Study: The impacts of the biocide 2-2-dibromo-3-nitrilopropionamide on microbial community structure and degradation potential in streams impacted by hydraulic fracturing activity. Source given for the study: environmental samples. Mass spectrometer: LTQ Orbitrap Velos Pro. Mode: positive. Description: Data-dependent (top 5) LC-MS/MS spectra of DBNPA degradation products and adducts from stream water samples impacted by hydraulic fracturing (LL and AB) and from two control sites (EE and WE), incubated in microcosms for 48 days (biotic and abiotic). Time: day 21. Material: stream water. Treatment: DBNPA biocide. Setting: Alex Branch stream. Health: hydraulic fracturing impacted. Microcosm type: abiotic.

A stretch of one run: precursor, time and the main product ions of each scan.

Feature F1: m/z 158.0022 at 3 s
78.9970/3, 106.9920/99, 116.9763/100, 120.0237/32, 125.0025/3, 139.9634/2

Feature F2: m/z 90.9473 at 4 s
55.9324/6, 62.9586/6, 65.0769/4, 66.9217/5, 70.9010/5, 76.0559/5, 78.9989/100, 79.9966/9, 83.9967/31, 88.0042/74

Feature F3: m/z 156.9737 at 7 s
94.9656/9, 113.0177/3, 120.0236/100, 138.0343/3, 138.9639/69, 156.9744/55

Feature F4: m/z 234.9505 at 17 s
63.9842/4, 120.0237/100, 162.9232/4, 163.0380/5, 177.1635/8, 179.1068/78, 181.0744/4, 190.9440/16, 191.1787/6, 193.9067/14, 193.9168/8, 206.9169/79, 216.9407/21, 217.1951/17, 218.0961/11, 224.9274/31, 234.9520/26

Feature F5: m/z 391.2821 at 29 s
96.9595/5, 114.0970/5, 116.9208/5, 120.0236/100, 136.9119/5, 149.0231/19, 158.9654/5, 194.8656/7, 248.2125/6, 283.1310/6, 292.8267/5, 318.2577/5, 339.9525/5, 372.7842/6, 372.9023/6

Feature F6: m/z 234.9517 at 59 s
120.0237/60, 123.0436/3, 161.1324/2, 163.1483/2, 175.1479/4, 177.1636/3, 179.1067/100, 190.9433/5, 191.1793/5, 193.9068/14, 193.9166/9, 208.9539/3, 211.9180/5, 211.9760/2, 216.9277/25, 216.9409/63, 216.9619/4, 217.1951/22, 234.9516/79

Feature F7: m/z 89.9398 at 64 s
50.9115/4, 55.9130/5, 58.9998/5, 68.9467/6, 68.9934/11, 77.9987/100, 78.9989/19, 81.9946/5, 82.9965/68, 83.9967/10, 87.0040/46, 87.0252/5, 88.0041/15

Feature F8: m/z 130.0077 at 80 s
78.9969/4, 86.0180/31, 88.9813/6, 96.9609/9, 97.9617/3, 99.9480/6, 105.9345/3, 112.0505/2, 119.9510/3, 120.0236/100, 123.9454/2

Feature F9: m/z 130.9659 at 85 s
86.0180/4, 89.9398/3, 112.9558/100, 120.0235/39, 130.9664/45

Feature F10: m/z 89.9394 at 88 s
68.9934/14, 72.0808/6, 77.9986/100, 82.9964/61, 87.0039/47

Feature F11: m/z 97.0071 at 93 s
55.9344/3, 78.9969/100, 97.0075/12

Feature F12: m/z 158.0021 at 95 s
78.9969/3, 106.9918/100, 116.9762/95, 120.0235/40, 125.0026/2

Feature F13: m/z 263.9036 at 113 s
87.0892/2, 105.9344/3, 120.0235/100, 123.9447/3, 138.0337/3, 155.1611/2, 191.9376/2, 196.9201/3, 210.0800/2, 223.9292/3, 234.8508/2, 235.8685/2, 245.8942/36, 245.9383/9, 246.0786/3, 246.0967/3, 263.9045/23

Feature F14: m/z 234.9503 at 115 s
120.0236/26, 179.1067/22, 193.9070/2, 193.9168/8, 211.9272/3, 216.9281/33, 216.9410/94, 217.1950/3, 234.9516/100

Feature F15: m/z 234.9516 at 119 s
105.9343/2, 120.0236/80, 138.0341/2, 172.8619/8, 175.1477/5, 177.1640/2, 179.1066/100, 190.8715/2, 190.9433/3, 191.1796/5, 193.9068/8, 193.9169/11, 211.9271/5, 216.9409/78, 216.9623/4, 217.1950/20, 234.9516/89

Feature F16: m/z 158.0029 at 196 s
78.9970/3, 106.9920/100, 113.0597/6, 114.0914/22, 116.9763/93, 120.0236/39, 125.0024/3, 139.9634/3, 140.1070/58

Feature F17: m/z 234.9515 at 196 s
120.0236/100, 138.0341/6, 175.1479/2, 179.1067/33, 190.9435/2, 193.9070/4, 206.9169/14, 207.9854/2, 216.9411/45, 217.1951/8, 224.9273/7, 234.9517/48

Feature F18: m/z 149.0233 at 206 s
51.0323/4, 51.0414/4, 56.9941/3, 61.0461/3, 79.9204/3, 88.9842/3, 93.0183/3, 95.0426/3, 104.0290/4, 105.0602/16, 106.0443/17, 115.0502/13, 118.9914/9, 120.0236/100, 121.0079/13, 121.0283/5, 131.0760/9, 138.0341/7, 140.0734/3

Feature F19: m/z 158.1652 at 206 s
106.9920/51, 113.0597/10, 114.0496/3, 114.0914/36, 116.9763/51, 120.0236/18, 125.0025/2, 140.1071/100

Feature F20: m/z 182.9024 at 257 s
61.0449/5, 65.0215/5, 76.0886/6, 77.0722/6, 90.8622/5, 105.0334/100, 110.1514/6, 112.8506/7, 120.0241/6, 123.0449/6, 137.9646/14, 138.9723/12, 161.1783/6, 178.0062/6

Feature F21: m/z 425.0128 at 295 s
167.8480/2, 167.9476/3, 171.0492/32, 173.0472/75, 183.2178/3, 195.2200/4, 205.0125/4, 293.3239/3, 297.9277/3, 298.0306/5, 300.0296/4, 313.6928/3, 322.8582/3, 326.9273/32, 328.9979/3, 344.9382/41, 357.7208/3, 377.2835/3, 406.8358/100, 406.8936/23

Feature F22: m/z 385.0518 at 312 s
98.9235/5, 111.9009/5, 180.9224/6, 186.8257/5, 219.8617/4, 239.0428/5, 263.1406/5, 303.0074/5, 319.2382/5, 350.0659/18, 351.0702/22, 356.0527/5, 368.0771/100, 369.0806/10

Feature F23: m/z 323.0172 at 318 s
280.8734/3, 295.0239/2, 304.0242/100, 305.0276/36, 323.0188/15

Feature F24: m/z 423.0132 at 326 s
171.0492/28, 173.0472/11, 298.0313/4, 324.8803/15, 404.8469/100, 405.8396/4

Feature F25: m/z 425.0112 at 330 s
106.1438/4, 144.0378/4, 171.0492/34, 173.0471/65, 226.8167/4, 230.9512/3, 259.1721/4, 298.0316/7, 300.0285/6, 301.3135/4, 316.7412/4, 321.7824/4, 326.8793/5, 326.9275/53, 344.2713/4, 344.9380/50, 372.9202/3, 379.9762/4, 404.7675/3, 406.6591/5, 406.8351/100, 406.8938/33

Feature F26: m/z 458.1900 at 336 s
395.1225/3, 413.1342/100, 439.8828/5, 440.8792/4

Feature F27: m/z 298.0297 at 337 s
77.9188/2, 140.0707/11, 158.1633/2, 173.8168/2, 200.8433/2, 217.9811/10, 218.9890/100, 219.9922/3, 231.8658/3, 253.1279/17, 253.1654/3, 254.8479/2, 269.8738/2, 279.8967/40, 280.0817/4, 280.8734/34

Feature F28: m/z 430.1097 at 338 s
133.1785/2, 142.0765/2, 142.8168/3, 157.0035/3, 165.8234/2, 219.2251/2, 253.2271/2, 300.3035/2, 318.9204/3, 320.9192/6, 337.0382/3, 342.0181/3, 349.8798/3, 350.8761/19, 354.9358/2, 368.0763/4, 368.8862/15, 385.1031/100, 385.8384/7, 385.9006/3, 386.8362/60, 387.8301/3, 403.8490/3, 404.8470/38, 405.8414/4, 411.9250/2, 412.0618/3, 413.0777/17

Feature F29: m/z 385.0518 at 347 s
242.0318/2, 330.2401/2, 350.0662/16, 366.0617/8, 366.8934/5, 367.0643/14, 367.0926/27, 367.8902/4, 368.0765/100, 372.1798/2

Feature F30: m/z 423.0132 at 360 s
163.8464/4, 171.0493/100, 173.0472/55, 185.8933/4, 185.9377/4, 193.0129/3, 227.7907/3, 232.8774/3, 247.8726/3, 250.3062/3, 271.7355/3, 290.0124/4, 291.2658/3, 296.0328/8, 298.0312/16, 305.3474/3, 308.3152/3, 353.7585/3, 364.2829/4, 404.8470/12, 419.2705/3

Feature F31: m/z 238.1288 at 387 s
61.0441/5, 71.0592/4, 81.0448/4, 98.0600/100, 106.9354/4, 123.1344/5, 193.0729/5, 193.9998/12, 209.2370/6, 219.9789/34, 221.1032/62

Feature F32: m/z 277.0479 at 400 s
120.0236/100, 138.0343/6, 138.1027/33, 139.1105/13, 195.1241/3, 217.0158/7, 231.9903/9, 234.0061/3, 234.0425/9, 249.0565/2, 258.9297/14, 260.0216/46

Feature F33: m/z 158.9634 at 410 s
96.9609/6, 106.9920/13, 116.9763/12, 120.0237/42, 138.0343/2, 140.9528/100, 158.9634/80

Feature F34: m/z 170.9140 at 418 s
104.9934/4, 120.0237/100, 126.0242/4, 127.0084/5, 129.9587/5, 129.9888/5, 130.0081/5, 138.0343/6, 143.1180/5, 147.9695/2, 148.0186/3, 152.8633/4, 152.9035/8, 152.9793/3, 155.9743/4, 170.9141/43

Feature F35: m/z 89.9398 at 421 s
58.0644/5, 60.0136/5, 60.0203/5, 68.9935/9, 69.0748/5, 70.0527/5, 77.9987/100, 78.9989/13, 82.9965/63, 87.0040/38, 88.0044/10

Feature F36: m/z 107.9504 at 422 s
53.0140/2, 67.0096/3, 70.0023/3, 70.0985/3, 78.9970/15, 89.9398/100, 90.9289/3

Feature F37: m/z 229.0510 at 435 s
108.0446/3, 119.9508/3, 120.0237/100, 138.0342/6, 151.0389/3, 156.9698/4, 170.9143/2, 184.9791/15, 186.0536/3, 193.0305/3, 201.0445/4, 202.9897/5, 210.8750/4, 210.9331/7, 210.9454/23, 210.9676/6, 211.0408/48, 218.9433/2, 219.9223/5, 219.9781/2, 229.0514/30

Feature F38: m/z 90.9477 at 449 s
55.9326/10, 72.9372/22, 77.9987/100, 78.1104/11, 78.9988/20, 82.9965/61, 83.9967/15, 87.0040/42, 88.0041/22

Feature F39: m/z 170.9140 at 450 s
87.8828/2, 104.9935/2, 113.9636/4, 120.0237/70, 126.0241/4, 127.0083/3, 129.9586/10, 129.9888/3, 130.0076/2, 138.0342/3, 143.9742/3, 143.9877/2, 147.9693/5, 152.8634/4, 152.9035/17, 152.9793/2, 154.0499/3, 155.9747/4, 157.9650/2, 161.9977/3, 170.9141/100

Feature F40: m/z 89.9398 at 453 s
54.9202/5, 61.0244/5, 68.9935/11, 73.9301/7, 77.9987/100, 82.9965/75, 87.0040/40

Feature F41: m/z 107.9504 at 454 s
78.9970/11, 79.0541/5, 89.9398/100, 93.0699/3, 105.9351/2, 107.9507/2

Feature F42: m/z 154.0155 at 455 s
110.9682/3, 111.9993/100, 120.0236/25, 121.0046/66, 130.0099/8

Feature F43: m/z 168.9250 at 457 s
102.9970/7, 120.0237/100, 123.9481/22, 124.0395/2, 124.9519/2, 125.9738/4, 127.0083/20, 127.0390/2, 127.9923/8, 128.0118/3, 138.0342/5, 139.9432/4, 140.9530/9, 140.9745/3, 141.0659/25, 142.0078/3, 145.0187/8, 150.9146/9, 150.9595/5, 152.0341/5, 158.9633/8, 163.0298/2, 168.9250/62

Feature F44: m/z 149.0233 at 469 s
78.0338/7, 93.0444/2, 105.0446/5, 106.0287/17, 107.0857/3, 119.9510/4, 120.0236/100, 120.0554/4, 121.0076/3, 121.0396/45, 121.1012/4, 130.9664/2, 131.0240/12, 131.0488/2, 133.0135/3, 138.0341/5

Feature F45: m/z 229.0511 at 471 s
108.0443/9, 119.9505/3, 120.0236/100, 138.0343/5, 146.9615/3, 151.0388/3, 156.9692/4, 184.9788/9, 184.9886/3, 186.0540/6, 193.0302/3, 201.0448/5, 201.9669/3, 202.0204/6, 202.9991/4, 210.8750/6, 210.8886/3, 210.9327/8, 210.9453/24, 210.9680/8, 211.0290/5, 211.0407/39, 217.8826/5, 219.9229/3, 219.9630/3, 220.8825/3, 226.8894/3, 229.0512/26

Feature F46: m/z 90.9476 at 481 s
68.9924/18, 71.9201/18, 71.9306/18, 77.9986/100, 82.9964/99, 87.0038/58, 88.0046/25

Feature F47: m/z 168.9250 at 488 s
81.8903/2, 119.9510/3, 120.0236/100, 123.9480/25, 124.0393/8, 124.1121/8, 124.9490/2, 124.9514/3, 125.9737/9, 126.0548/5, 127.0083/15, 127.0387/3, 138.0339/3, 139.9432/5, 140.9527/12, 140.9744/6, 141.0659/75, 142.0081/3, 145.0191/7, 150.9146/10, 150.9593/4, 151.0391/4, 151.0506/2, 151.0869/4, 152.0342/13, 158.9633/12, 163.0283/2, 168.9250/80

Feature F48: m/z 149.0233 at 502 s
78.0338/5, 105.0449/3, 106.0288/19, 120.0236/100, 120.0552/3, 121.0076/5, 121.0396/42, 121.1012/5, 130.9669/2, 131.0238/4, 131.0490/3, 131.0858/3, 133.0137/3, 136.9548/12, 141.9525/5

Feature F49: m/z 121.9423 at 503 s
95.0601/3, 103.9926/2, 104.0086/15, 113.0547/7, 119.9511/2, 120.0236/100

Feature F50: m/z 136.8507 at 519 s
74.9467/3, 76.8964/3, 79.0597/3, 81.0447/5, 90.0058/3, 91.0619/2, 93.0698/4, 95.0856/6, 102.9172/3, 105.9351/4, 109.0648/12, 109.1015/3, 110.0715/8, 115.8933/3, 117.9348/6, 118.9353/6, 119.0853/4, 120.0236/100

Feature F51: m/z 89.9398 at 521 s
53.0276/5, 59.9363/5, 68.9935/12, 70.9170/5, 77.9987/100, 81.8925/5, 82.9965/62, 87.0040/52
